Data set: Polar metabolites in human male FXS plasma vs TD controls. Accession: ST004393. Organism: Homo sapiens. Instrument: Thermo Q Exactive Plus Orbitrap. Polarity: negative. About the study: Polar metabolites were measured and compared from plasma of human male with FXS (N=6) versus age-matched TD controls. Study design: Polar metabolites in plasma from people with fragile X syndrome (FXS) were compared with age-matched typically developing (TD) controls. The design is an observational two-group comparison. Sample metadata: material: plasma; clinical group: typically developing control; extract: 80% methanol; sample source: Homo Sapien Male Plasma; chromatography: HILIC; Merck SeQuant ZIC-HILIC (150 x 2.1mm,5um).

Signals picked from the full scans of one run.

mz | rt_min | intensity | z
300.005 | 9.04 | 1.8e5 | -
297.153 | 9.06 | 3.4e5 | 1
339.200 | 9.06 | 3.2e5 | -
139.006 | 9.06 | 2.5e5 | -
265.148 | 9.06 | 2.3e5 | 1
135.011 | 9.06 | 1.5e5 | -
305.099 | 9.06 | 1.3e5 | -
117.055 | 9.06 | 8.0e4 | -
251.003 | 9.06 | 7.8e4 | -
516.030 | 9.06 | 7.3e4 | -
311.169 | 9.06 | 7.4e5 | 1
274.105 | 9.06 | 5.9e5 | 1
325.184 | 9.08 | 7.1e5 | 1
135.944 | 9.08 | 5.2e5 | -
172.024 | 9.08 | 1.6e5 | -
110.974 | 9.08 | 1.5e5 | -
177.040 | 9.08 | 1.3e5 | -
146.024 | 9.08 | 1.1e5 | -
126.027 | 9.08 | 9.1e4 | -
372.971 | 9.08 | 1.7e5 | 1
343.004 | 9.08 | 1.0e5 | -
426.023 | 9.08 | 9.3e4 | -
294.993 | 9.08 | 8.0e4 | -
170.996 | 9.10 | 4.4e5 | -
133.050 | 9.10 | 3.3e5 | -
175.024 | 9.10 | 1.5e5 | -
135.970 | 9.10 | 1.4e5 | -
94.975 | 9.10 | 9.6e4 | -
118.021 | 9.10 | 8.9e4 | -
246.968 | 9.10 | 7.0e4 | -
136.990 | 9.10 | 6.8e4 | -
390.982 | 9.11 | 2.1e5 | 1
336.899 | 9.11 | 1.4e5 | 1
74.992 | 9.13 | 1.4e5 | -
140.071 | 9.13 | 1.0e5 | -
188.985 | 9.13 | 9.9e4 | -
103.998 | 9.13 | 8.7e4 | -
78.973 | 9.13 | 8.1e4 | -
123.901 | 9.13 | 6.8e4 | -
353.060 | 9.13 | 6.6e4 | -
